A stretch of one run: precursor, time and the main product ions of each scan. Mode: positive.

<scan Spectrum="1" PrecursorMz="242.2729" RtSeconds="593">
<mz_array>85.1007 86.9102 106.9526 107.9667 158.9671 162.1051 195.9744 202.1247 225.1103</mz_array>
<intensity_array>100 54 20 88 37 32 33 29 28</intensity_array>
</scan>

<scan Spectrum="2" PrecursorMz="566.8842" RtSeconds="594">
<mz_array>90.9781 158.9656 226.9518 253.8848 258.9437 282.2763 362.9265 364.9174 430.9086 565.0254</mz_array>
<intensity_array>22 36 100 11 9 10 56 9 17 11</intensity_array>
</scan>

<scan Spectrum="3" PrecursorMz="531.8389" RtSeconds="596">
<mz_array>90.9765 111.9723 158.9640 184.8961 226.9507 233.2197 362.9225 460.9505 465.0353 489.0097</mz_array>
<intensity_array>32 5 39 4 100 4 8 5 5 6</intensity_array>
</scan>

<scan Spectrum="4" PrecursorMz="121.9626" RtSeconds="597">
<mz_array>109.0198 121.9656</mz_array>
<intensity_array>5 100</intensity_array>
</scan>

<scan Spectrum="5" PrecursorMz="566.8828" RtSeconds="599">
<mz_array>90.9779 158.9642 226.9487 228.9522 294.9405 362.9241 400.1104 424.0533 428.3311 430.9170</mz_array>
<intensity_array>15 27 100 9 31 59 9 10 10 34</intensity_array>
</scan>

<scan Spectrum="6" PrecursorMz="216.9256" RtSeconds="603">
<mz_array>80.9475 82.9442 90.9757 108.9838 134.0715 148.0111 151.9472 175.0926 176.0821 189.1241</mz_array>
<intensity_array>100 10 55 9 10 9 7 10 7 11</intensity_array>
</scan>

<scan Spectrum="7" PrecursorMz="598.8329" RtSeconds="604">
<mz_array>90.9770 158.9662 200.9536 226.9516 255.0585 294.9366 294.9567 362.9250 430.9173 596.5372</mz_array>
<intensity_array>11 44 15 100 9 8 11 33 21 9</intensity_array>
</scan>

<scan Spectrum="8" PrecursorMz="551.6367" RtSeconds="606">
<mz_array>80.9466 90.9785 238.2572 250.2527 264.2671 298.3451 299.3469 516.5123 549.7328 551.6319</mz_array>
<intensity_array>8 6 5 6 7 20 7 6 5 100</intensity_array>
</scan>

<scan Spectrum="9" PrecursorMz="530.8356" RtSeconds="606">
<mz_array>90.9774 148.0315 158.9632 191.0168 226.9522 227.9590 294.9395 306.8965 352.1250 398.9588</mz_array>
<intensity_array>10 2 18 3 100 5 2 2 3 3</intensity_array>
</scan>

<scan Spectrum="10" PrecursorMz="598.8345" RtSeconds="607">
<mz_array>90.9786 153.9608 158.9649 224.9170 226.9525 228.9567 294.9405 362.9314 430.9125 504.9266</mz_array>
<intensity_array>8 6 31 6 100 6 9 28 8 9</intensity_array>
</scan>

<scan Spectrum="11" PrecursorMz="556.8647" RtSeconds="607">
<mz_array>90.9774 158.9606 216.9223 226.9532 284.9160 287.1264 352.8972 353.0232 553.6417 553.8433</mz_array>
<intensity_array>69 73 93 100 40 34 40 44 44 48</intensity_array>
</scan>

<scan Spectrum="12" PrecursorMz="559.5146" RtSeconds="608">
<mz_array>90.9769 118.9685 158.9635 216.9238 226.9508 326.9258 352.8909 557.3832 557.4785 559.5168</mz_array>
<intensity_array>51 11 39 7 45 8 10 9 9 100</intensity_array>
</scan>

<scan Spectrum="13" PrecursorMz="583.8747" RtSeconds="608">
<mz_array>90.9753 226.9542 243.9381 282.2790 294.9489 311.9355 331.9354 399.9405 447.9085 582.3679</mz_array>
<intensity_array>52 100 97 88 61 58 51 52 48 96</intensity_array>
</scan>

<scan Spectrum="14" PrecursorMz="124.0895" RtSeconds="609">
<mz_array>123.0911 123.8853 123.9392 123.9654 124.0388 124.0869</mz_array>
<intensity_array>12 1 1 7 1 100</intensity_array>
</scan>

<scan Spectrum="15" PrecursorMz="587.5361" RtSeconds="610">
<mz_array>90.9753 184.9781 216.9211 218.9175 226.9515 349.1691 353.9085 373.9343 582.8001 585.3281</mz_array>
<intensity_array>84 43 100 64 93 41 41 59 44 61</intensity_array>
</scan>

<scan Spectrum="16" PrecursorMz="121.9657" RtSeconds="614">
<mz_array>85.0402 105.9222 121.9662</mz_array>
<intensity_array>7 5 100</intensity_array>
</scan>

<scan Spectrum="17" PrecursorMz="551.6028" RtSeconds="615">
<mz_array>136.1165 140.9745 200.1179 264.9312 276.9587 298.3473 299.3538 351.3107 415.0180 481.2149</mz_array>
<intensity_array>14 14 14 17 15 100 21 14 18 19</intensity_array>
</scan>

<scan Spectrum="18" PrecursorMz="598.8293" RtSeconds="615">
<mz_array>90.9760 158.9656 163.0026 226.9518 294.9395 362.9321 430.9175 532.8404 595.3737 596.3824</mz_array>
<intensity_array>33 26 12 100 19 30 19 8 9 13</intensity_array>
</scan>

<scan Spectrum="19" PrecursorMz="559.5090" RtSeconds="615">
<mz_array>90.9788 158.9644 184.9812 226.9489 352.8953 390.9554 489.0530 493.9207 518.9766 559.5173</mz_array>
<intensity_array>10 15 8 35 17 7 9 7 9 100</intensity_array>
</scan>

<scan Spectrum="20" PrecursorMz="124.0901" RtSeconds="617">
<mz_array>83.0618 107.0592 124.0865</mz_array>
<intensity_array>1 1 100</intensity_array>
</scan>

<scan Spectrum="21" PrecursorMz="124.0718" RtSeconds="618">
<mz_array>108.0695</mz_array>
<intensity_array>100</intensity_array>
</scan>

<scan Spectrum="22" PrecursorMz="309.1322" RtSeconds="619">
<mz_array>90.9769 172.9796 181.0783 222.1214 242.9188 249.1074 251.0947 267.1215 307.1555 309.1315</mz_array>
<intensity_array>15 9 8 7 7 12 7 9 12 100</intensity_array>
</scan>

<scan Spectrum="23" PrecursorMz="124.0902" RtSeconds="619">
<mz_array>123.0925 123.9640 124.0336 124.0863</mz_array>
<intensity_array>12 6 1 100</intensity_array>
</scan>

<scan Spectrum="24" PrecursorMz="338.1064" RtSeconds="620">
<mz_array>125.1376 132.9854 135.0117 139.1099 146.0798 193.0794 230.1368 242.0070 268.9562 338.1107</mz_array>
<intensity_array>30 33 28 19 19 21 19 19 42 100</intensity_array>
</scan>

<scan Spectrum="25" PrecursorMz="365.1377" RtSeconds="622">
<mz_array>90.9766 158.9638 162.9888 184.8882 203.8734 226.9087 226.9501 231.0629 295.0227 365.1362</mz_array>
<intensity_array>65 81 3 4 3 4 100 4 4 21</intensity_array>
</scan>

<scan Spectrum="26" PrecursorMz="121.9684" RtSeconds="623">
<mz_array>94.0626 103.9575 121.9649</mz_array>
<intensity_array>7 5 100</intensity_array>
</scan>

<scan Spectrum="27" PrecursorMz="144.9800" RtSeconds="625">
<mz_array>121.9661 123.9657 131.9616 144.9809</mz_array>
<intensity_array>100 4 14 28</intensity_array>
</scan>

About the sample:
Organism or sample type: Homo sapiens
MS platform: impact
Study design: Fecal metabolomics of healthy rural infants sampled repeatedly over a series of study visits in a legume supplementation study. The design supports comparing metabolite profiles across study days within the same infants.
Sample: material: feces; extract: ethanol-water (9:1); clinical group: healthy; method: C18 reverse phase, ESI positive, Maxis Impact HD; time: day 6
Dataset: Malawi Legume Study
